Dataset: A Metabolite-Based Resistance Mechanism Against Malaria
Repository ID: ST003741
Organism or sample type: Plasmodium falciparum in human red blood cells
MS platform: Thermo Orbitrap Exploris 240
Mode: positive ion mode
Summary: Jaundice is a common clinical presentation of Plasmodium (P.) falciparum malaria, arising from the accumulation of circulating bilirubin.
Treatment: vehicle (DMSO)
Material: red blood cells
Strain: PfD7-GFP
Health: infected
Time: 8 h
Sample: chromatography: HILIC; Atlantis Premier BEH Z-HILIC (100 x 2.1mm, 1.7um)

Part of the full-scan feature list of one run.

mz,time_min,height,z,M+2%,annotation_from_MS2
316.211,1.54,5.6e6,1,-,C16H30NO5+
361.139,1.54,5.3e6,1,-,
692.194,1.54,1.6e6,1,-,
77.133,1.54,1.1e6,-,-,
61.010,1.54,6.4e5,-,-,
79.021,1.55,2.2e8,1,5,
248.222,1.55,9.3e6,-,-,C13H30NO3+
80.024,1.55,4.6e6,-,-,
446.238,1.55,2.8e6,1,-,C21H36NO9+
157.035,1.55,2.6e6,-,-,
80.020,1.55,1.6e6,-,-,
60.044,1.55,9.7e5,-,-,
582.326,1.55,9.5e5,1,-,
175.086,1.55,7.8e5,-,-,C10H11N2O+
298.096,1.55,6.7e5,-,-,
202.180,1.57,9.1e5,-,-,
390.248,1.58,1.2e6,1,-,C19H36NO7+
684.163,1.58,1.2e6,1,-,
371.290,1.58,7.2e5,-,-,
178.122,1.60,8.5e5,-,-,C11H16NO+
80.024,1.62,1.2e6,-,-,
60.044,1.62,1.0e6,-,-,
390.229,1.62,6.6e5,1,-,
346.222,1.63,2.4e7,1,2,C17H32NO6+
139.050,1.66,7.0e5,1,-,C6H7N2O2+
402.211,1.68,1.7e6,1,-,C19H32NO8+
220.117,1.71,1.5e6,1,-,pantothenic acid; C9H17NO5 [M+H]+
299.080,1.71,7.5e5,1,6,
68.464,1.77,1.6e6,-,-,
168.065,1.78,1.2e7,-,-,C8H10NO3+
168.065,1.83,1.4e7,1,1,C8H10NO3+
79.021,1.85,1.3e7,-,-,
150.055,1.85,3.0e6,1,-,C8H8NO2+
783.233,1.86,1.0e6,1,14,
246.170,1.89,6.2e5,1,-,C12H24NO4+
180.081,1.91,1.2e6,-,-,
79.021,1.94,9.1e6,-,-,
176.074,1.95,1.5e6,1,4,C7H14NO2S+
258.169,1.97,1.8e7,1,1,C13H24NO4+
180.081,1.97,1.2e6,1,-,
